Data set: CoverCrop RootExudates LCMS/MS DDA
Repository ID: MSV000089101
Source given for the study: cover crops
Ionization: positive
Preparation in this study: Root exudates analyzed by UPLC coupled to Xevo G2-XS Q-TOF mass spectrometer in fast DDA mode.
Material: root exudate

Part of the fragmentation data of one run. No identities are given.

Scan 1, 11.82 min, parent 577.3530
S (over 25%) at m/z 223.134	275.088	323.152	516.176	517.410	553.312	560.267.
M (5 to 25%) at m/z 219.220	224.031	239.233	308.188	377.896	423.218	434.142	487.177	520.223	536.356	537.240.

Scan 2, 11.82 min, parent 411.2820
S (over 25%) at m/z 134.106	184.166	191.070	230.130	263.178	273.173	281.232	289.196	308.191	311.922	353.325	354.240	370.273	371.142	371.181	371.249	393.267	393.324.

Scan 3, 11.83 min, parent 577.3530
S (over 25%) at m/z 160.076	200.202	252.199	328.098	357.251	362.165	384.171	386.180	401.148	411.131	418.356	454.848	479.314	484.321	503.167	504.181	520.320	533.319.

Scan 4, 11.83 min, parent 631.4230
S (over 25%) at m/z 160.083	191.126	242.094	307.120	389.250	418.180	419.693	441.161	453.180	483.367	519.243	539.303	546.248	585.698	602.158	602.205	603.285	604.329.

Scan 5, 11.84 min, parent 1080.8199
S (over 25%) at m/z 117.090	117.098	137.021	175.126	233.184	319.144	407.295	592.136	685.526	700.378	759.999	814.306	816.295	919.391	1048.734	1050.526	1061.125	1063.245.

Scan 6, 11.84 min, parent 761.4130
S (over 25%) at m/z 761.422.
M (5 to 25%) at m/z 488.264	700.379	716.490	731.334.
W (up to 5%) at m/z 298.127	308.123	384.200	414.167	466.309	523.410	606.682	615.239	629.998	666.327	666.501	699.224	700.307.

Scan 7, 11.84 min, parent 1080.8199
S (over 25%) at m/z 117.092	117.098	118.096	175.126	175.136	233.173	291.221	525.410	534.260	568.270	581.427	733.323	761.235	822.716	903.332	992.597	1050.413	1063.782.

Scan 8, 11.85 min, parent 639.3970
S (over 25%) at m/z 123.092	215.111	319.252	365.140	369.183	383.142	385.138	411.241	474.310	475.285	497.184	550.161	564.172	593.104	613.693.
M (5 to 25%) at m/z 200.072	470.320	605.103.

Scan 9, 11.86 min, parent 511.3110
S (over 25%) at m/z 89.058	117.087	121.065	133.087	177.087	189.018	192.096	236.141	242.139	246.079	263.120	272.089	329.113	364.797	379.074	385.841	453.281	470.286.

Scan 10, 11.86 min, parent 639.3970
S (over 25%) at m/z 152.076	170.026	195.102	283.276	331.191	342.937	345.211	350.661	363.170	374.227	380.232	392.159	439.279	441.058	448.247	466.297	477.195	614.626.

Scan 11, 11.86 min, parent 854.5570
S (over 25%) at m/z 302.024	319.153	345.088	400.159	450.189	453.127	456.088	475.161	499.338	527.244	577.362	701.262	732.230	743.024	784.935	792.297	793.282	824.352.

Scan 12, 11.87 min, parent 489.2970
S (over 25%) at m/z 59.049	112.049	133.079	143.086	151.078	175.115	204.142	260.173	265.299	315.137	354.882	359.983	363.227	439.157	443.715	449.294	449.327	462.749.

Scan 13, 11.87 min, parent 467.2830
S (over 25%) at m/z 133.055	176.066	204.144	214.090	234.064	236.107	246.107	257.040	262.192	265.951	283.153	291.130	302.219	329.088	338.166	341.164	386.216	437.383.

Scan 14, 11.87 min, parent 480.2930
S (over 25%) at m/z 130.064	131.048	135.063	136.077	206.041	241.204	245.114	318.164	319.155	344.204	368.149	369.115	389.154	399.194	439.205	439.330.
M (5 to 25%) at m/z 137.077	156.043.

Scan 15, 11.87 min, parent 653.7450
S (over 25%) at m/z 133.093	160.072	278.105	285.158	303.193	393.127	433.410	472.258	479.088	484.403	486.263	495.379	513.221	515.923	528.831	590.231	625.355	628.079.

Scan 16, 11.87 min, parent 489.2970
S (over 25%) at m/z 107.087	121.100	156.082	163.013	177.050	183.060	250.093	250.859	253.203	298.182	407.224	407.245	429.113	429.329	448.233	448.963	458.286	465.295.

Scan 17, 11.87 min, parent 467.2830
S (over 25%) at m/z 99.087	161.024	162.100	185.046	209.004	235.064	285.069	379.119	380.077	415.371	426.196	426.297	426.331	427.217	436.246	436.283	456.033	463.100.

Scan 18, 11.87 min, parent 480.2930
S (over 25%) at m/z 140.072	152.025	154.130	156.049	156.064	160.090	170.100	176.071	185.096	254.197	257.120	287.078	335.009	368.138	376.247	398.096	435.274	440.216.

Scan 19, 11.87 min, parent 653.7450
S (over 25%) at m/z 152.155	185.127	264.068	273.096	287.085	298.136	316.107	360.095	381.141	393.185	398.221	426.144	432.078	499.888	522.314	559.886	607.191	613.268.

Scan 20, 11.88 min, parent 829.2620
S (over 25%) at m/z 160.076.
M (5 to 25%) at m/z 117.068	161.084	239.159	295.208	427.177	456.751	504.714	611.196	612.212	639.245	650.230	651.219	745.521	768.307	786.405	792.172	829.262.

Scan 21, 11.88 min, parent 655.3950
S (over 25%) at m/z 101.101	102.094	277.086	313.222	416.894	435.033	594.294.
M (5 to 25%) at m/z 156.104	307.264	320.146	322.174	349.124	360.964	466.204	472.260	520.832	534.275	625.390.

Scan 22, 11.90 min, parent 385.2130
S (over 25%) at m/z 67.061	81.070	94.068	121.106	149.042	163.155	175.121	189.085	231.126	249.173	269.128	283.160	305.145	309.259	312.208	333.255	359.113	383.129.

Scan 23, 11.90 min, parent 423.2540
S (over 25%) at m/z 128.055	200.973	201.161	219.184	221.149	233.125	262.124	263.176	264.079	335.219	383.226	383.256	383.292	383.310	384.187	392.128	409.193	421.163.

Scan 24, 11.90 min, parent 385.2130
S (over 25%) at m/z 74.052	95.085	122.038	135.116	138.095	161.041	193.081	219.961	242.202	243.134	244.088	251.109	297.363	309.225	326.292	334.169	357.143	367.261.

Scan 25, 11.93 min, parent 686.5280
S (over 25%) at m/z 89.057	133.088	669.508	686.534.
M (5 to 25%) at m/z 85.103	89.066	131.077	177.118	299.299	343.321	343.333	459.277	556.321	626.986	638.738	656.314	669.537	670.519.

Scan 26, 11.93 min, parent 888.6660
S (over 25%) at m/z 157.121	157.128	215.170	331.242	888.675.
M (5 to 25%) at m/z 115.079	140.074	158.134	160.080	205.170	323.262	465.357	505.778	662.828	697.320	827.343	871.642	871.665.

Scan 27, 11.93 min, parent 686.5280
S (over 25%) at m/z 89.063	133.085	299.292	459.291	669.515.
M (5 to 25%) at m/z 89.057	91.081	97.099	112.122	177.113	221.136	257.109	343.313	428.800	459.266	503.320	670.510	670.541.

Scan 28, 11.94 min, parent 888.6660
S (over 25%) at m/z 157.123	215.169	888.679.
M (5 to 25%) at m/z 99.085	115.082	158.137	175.127	175.140	377.156	535.900	636.681	643.145	685.329	708.443	846.249	853.388	870.580	872.645.

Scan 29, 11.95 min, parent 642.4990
S (over 25%) at m/z 89.059	133.087	133.093	177.110.
M (5 to 25%) at m/z 71.088	85.105	89.066	117.092	177.123	221.135	300.299	343.330	371.225	384.175	415.270	625.470	625.490	626.500.

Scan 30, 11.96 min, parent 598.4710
S (over 25%) at m/z 89.061	133.088	177.113	177.121.
M (5 to 25%) at m/z 90.068	177.105	183.221	211.252	221.143	299.296	343.330	363.155	371.225	372.234	449.384	581.448	582.483	584.296.
